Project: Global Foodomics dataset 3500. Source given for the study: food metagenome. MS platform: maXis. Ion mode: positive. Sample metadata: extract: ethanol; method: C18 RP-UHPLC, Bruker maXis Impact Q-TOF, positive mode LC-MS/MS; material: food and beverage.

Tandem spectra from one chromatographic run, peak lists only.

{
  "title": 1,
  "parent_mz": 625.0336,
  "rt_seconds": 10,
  "peaks": [[477.9893, 42], [540.0061, 118], [558.0169, 34], [622.0289, 999], [623.0317, 170]]
}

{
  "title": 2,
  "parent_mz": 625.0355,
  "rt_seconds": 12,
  "peaks": [[455.9871, 31], [477.9889, 44], [540.0058, 127], [558.0181, 48], [622.0286, 999], [623.0320, 166]]
}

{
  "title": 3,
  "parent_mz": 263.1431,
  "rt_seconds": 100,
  "peaks": [[86.0968, 221], [87.1000, 57], [107.0484, 68], [110.0702, 107], [121.0282, 41], [135.0442, 113], [145.0277, 159], [163.0391, 999], [164.0501, 34], [169.1314, 38], [177.0552, 47], [195.0002, 41], [206.0776, 70], [207.0652, 879], [208.0689, 71], [228.1862, 33], [256.1737, 35]]
}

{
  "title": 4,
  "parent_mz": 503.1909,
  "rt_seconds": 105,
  "peaks": [[122.0240, 74], [129.1010, 91], [136.0719, 25], [148.0618, 447], [149.0643, 39], [159.0755, 23], [160.0587, 45], [202.1077, 150], [203.1123, 39], [220.1199, 402], [221.1275, 34], [382.1714, 24], [399.1722, 23], [503.1868, 999]]
}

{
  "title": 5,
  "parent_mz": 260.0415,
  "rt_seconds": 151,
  "peaks": [[82.0623, 52], [84.0789, 54], [107.0497, 999], [108.0525, 150], [112.0861, 54], [136.9725, 183], [139.0202, 96], [140.0763, 57], [170.0565, 53], [176.9357, 57], [227.1338, 53]]
}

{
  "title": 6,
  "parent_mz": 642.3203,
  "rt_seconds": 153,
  "peaks": [[129.1013, 89], [243.1333, 53], [331.1605, 105], [332.1609, 69], [340.1680, 62], [365.1570, 236], [467.2679, 61], [513.2722, 63], [518.0217, 53], [602.0321, 66], [603.0334, 55], [642.3207, 999]]
}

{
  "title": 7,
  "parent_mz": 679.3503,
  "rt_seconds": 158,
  "peaks": [[180.1069, 82], [198.1121, 77], [216.1226, 356], [234.1337, 92], [263.1745, 188], [291.1674, 202], [293.1869, 454], [294.1915, 104], [305.1472, 135], [311.1971, 86], [321.1793, 279], [392.2228, 81], [422.2283, 188], [519.2537, 103], [540.0154, 83], [595.3027, 123], [607.3083, 126], [608.2969, 131], [621.1833, 130], [622.0285, 999], [623.0339, 84], [625.3203, 143]]
}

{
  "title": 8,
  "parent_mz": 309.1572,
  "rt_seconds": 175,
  "peaks": [[104.1075, 46], [110.0704, 49], [129.0257, 419], [146.0363, 55], [151.0385, 261], [153.0537, 45], [169.0505, 56], [173.0522, 204], [181.0496, 700], [182.0524, 96], [188.0466, 57], [225.0755, 864], [226.0782, 86], [231.0654, 313], [232.0698, 42], [242.0574, 89], [253.1446, 75], [260.0681, 167], [263.0689, 50], [275.0918, 999], [276.0948, 159], [280.1231, 51]]
}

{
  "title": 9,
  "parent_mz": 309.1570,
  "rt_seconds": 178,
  "peaks": [[104.1070, 52], [129.0257, 424], [146.0363, 60], [151.0388, 246], [153.0532, 54], [169.0503, 56], [173.0520, 200], [181.0496, 757], [182.0525, 86], [188.0469, 56], [225.0758, 776], [226.0792, 87], [231.0653, 375], [232.0689, 56], [242.0578, 95], [260.0677, 212], [261.0711, 36], [263.0703, 41], [274.0479, 41], [275.0915, 999], [276.0947, 152], [280.1217, 60]]
}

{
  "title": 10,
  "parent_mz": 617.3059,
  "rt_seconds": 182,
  "peaks": [[225.0760, 247], [275.0919, 113], [280.1230, 99], [309.1577, 530], [345.0970, 149], [377.1036, 40], [393.9732, 56], [396.1227, 41], [413.9768, 43], [427.1389, 413], [428.1431, 124], [455.9876, 54], [475.9935, 66], [477.9888, 91], [499.1602, 207], [500.1641, 67], [540.0066, 269], [558.0162, 90], [558.2325, 999], [559.2361, 339], [560.2392, 93], [617.3082, 49]]
}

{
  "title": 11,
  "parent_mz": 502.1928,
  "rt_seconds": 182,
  "peaks": [[160.0616, 235], [202.1087, 452], [203.1128, 56], [220.1193, 999], [221.1224, 123], [502.1929, 396]]
}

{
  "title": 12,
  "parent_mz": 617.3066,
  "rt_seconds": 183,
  "peaks": [[225.0760, 251], [275.0914, 104], [280.1219, 86], [309.1574, 473], [317.1020, 43], [345.0972, 154], [377.1009, 44], [393.9711, 62], [427.1393, 438], [428.1416, 110], [439.1391, 43], [455.9869, 40], [475.9957, 56], [477.9875, 92], [499.1592, 219], [500.1621, 71], [540.0054, 230], [558.0164, 75], [558.2329, 999], [559.2356, 353], [560.2401, 72], [617.3076, 46]]
}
